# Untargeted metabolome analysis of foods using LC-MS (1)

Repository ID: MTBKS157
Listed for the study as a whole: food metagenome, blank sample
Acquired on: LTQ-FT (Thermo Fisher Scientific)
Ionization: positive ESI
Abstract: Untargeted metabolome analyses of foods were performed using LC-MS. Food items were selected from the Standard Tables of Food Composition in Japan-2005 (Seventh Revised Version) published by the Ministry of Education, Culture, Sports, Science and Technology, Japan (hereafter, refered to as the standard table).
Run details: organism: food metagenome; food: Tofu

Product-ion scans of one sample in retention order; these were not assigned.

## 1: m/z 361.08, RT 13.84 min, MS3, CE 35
122.028  1000

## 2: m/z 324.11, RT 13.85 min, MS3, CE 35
305.889  1000
147.046  494
145.972  157

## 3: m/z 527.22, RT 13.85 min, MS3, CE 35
467.193  1000
365.216  935
437.286  303
509.253  145
407.268  143
347.196  64
305.085  49

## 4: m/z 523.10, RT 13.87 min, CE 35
361.142  1000
343.009  258
349.097  125
504.459  82
408.257  75
505.293  70
474.666  66
448.845  51
388.147  39
391.196  32
442.413  32

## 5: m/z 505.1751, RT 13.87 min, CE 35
486.900  1000
407.168  725
376.122  622
325.075  598
342.714  428
330.972  343
460.981  179
374.208  147
440.234  136
417.017  132
359.046  130
373.308  119
281.023  93
463.991  93
469.379  68
318.953  61
391.364  57
245.223  55
162.883  55
257.091  50
266.262  48
287.235  45
348.938  45
428.372  36
424.984  36
458.702  36
487.710  34
312.877  33
260.718  32

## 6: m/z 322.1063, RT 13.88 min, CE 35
192.972  1000
304.058  84
176.053  78
233.121  60
129.914  40
157.969  34
175.038  34

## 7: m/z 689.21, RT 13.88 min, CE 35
527.297  1000

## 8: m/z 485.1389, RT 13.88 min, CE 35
324.135  1000
323.002  707
305.933  99
356.899  66
304.008  61
421.924  57
466.795  56
146.985  50
395.981  48
468.000  46
451.199  31
398.096  31

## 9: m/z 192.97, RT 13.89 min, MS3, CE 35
175.956  1000
175.074  235
157.999  144

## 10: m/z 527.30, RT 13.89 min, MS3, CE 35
365.231  1000
467.281  794
437.180  227
509.278  187
407.195  175
347.139  138
305.194  87
275.005  51

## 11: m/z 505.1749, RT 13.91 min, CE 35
407.077  1000
375.749  643
486.681  517
235.802  369
289.223  359
461.374  330
342.677  302
429.208  284
175.126  205
382.396  180
375.048  155
313.189  149
428.087  143

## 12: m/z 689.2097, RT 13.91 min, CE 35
527.317  1000

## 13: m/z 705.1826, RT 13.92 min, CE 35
543.197  1000
544.298  314

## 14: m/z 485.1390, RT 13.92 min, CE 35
324.040  1000
322.973  591
467.810  62
305.271  43
393.908  43
145.961  43
194.999  38

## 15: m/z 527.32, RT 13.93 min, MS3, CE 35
365.282  1000
467.222  880
437.321  313
347.139  123
407.127  85
509.289  77
305.204  52
467.916  45

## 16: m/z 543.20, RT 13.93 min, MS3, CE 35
363.287  1000

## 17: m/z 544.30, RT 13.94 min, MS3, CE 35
400.859  1000

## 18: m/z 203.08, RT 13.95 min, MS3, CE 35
186.763  1000
184.870  665
112.837  490

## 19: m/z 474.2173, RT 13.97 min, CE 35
311.863  1000
324.866  582
294.113  466
345.123  204
455.942  181
258.905  153
293.191  127
369.272  106
145.146  102
430.127  100
437.730  92
462.990  89
288.906  70
287.996  68
468.146  68
412.172  60
376.274  60
322.086  53
229.001  44
340.885  37
310.986  36
172.055  35

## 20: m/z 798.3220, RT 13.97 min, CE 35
324.741  1000
487.016  811
636.047  526
505.119  511
705.312  122
730.416  104
342.405  103
343.156  84
780.394  83
502.579  69
306.955  63
779.590  52
289.143  44

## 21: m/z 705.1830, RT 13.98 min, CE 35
543.206  1000
544.212  277

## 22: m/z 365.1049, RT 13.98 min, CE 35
203.099  1000
184.989  562
346.983  91

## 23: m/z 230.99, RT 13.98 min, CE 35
184.966  1000
213.145  868
186.814  562
200.968  285
202.778  257
141.178  182
169.100  174
158.906  167
184.037  165
175.223  138
218.934  106
195.223  106
212.158  90
155.027  64
198.964  60
117.120  48
55.939  44
102.906  41
152.872  36

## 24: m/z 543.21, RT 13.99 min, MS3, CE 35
525.466  1000

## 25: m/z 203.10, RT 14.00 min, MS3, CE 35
143.146  1000

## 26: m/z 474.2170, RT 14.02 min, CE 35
311.681  1000
293.831  696
325.038  500
312.294  311
288.686  173
306.818  71
436.227  61
455.953  55
345.264  55
324.278  55
376.107  52
294.769  42
430.259  38
180.937  37
327.332  34

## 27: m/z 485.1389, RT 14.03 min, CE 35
323.013  1000
304.950  73
145.942  35

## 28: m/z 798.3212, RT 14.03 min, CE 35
486.757  1000
324.996  580
504.879  350
636.110  321
343.161  101
487.573  61
306.981  39
503.377  36
779.598  34

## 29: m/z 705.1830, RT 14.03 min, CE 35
543.190  1000
544.211  306

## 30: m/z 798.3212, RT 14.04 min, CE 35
324.907  1000
637.190  593
486.685  523
488.079  437
343.171  222
787.930  204
289.992  129
505.912  125
509.486  125
505.099  121
342.355  110
476.118  109
452.045  94
649.786  88
504.360  77
304.323  69
324.029  67
781.124  66
468.896  63
667.460  62
451.047  60
606.029  41
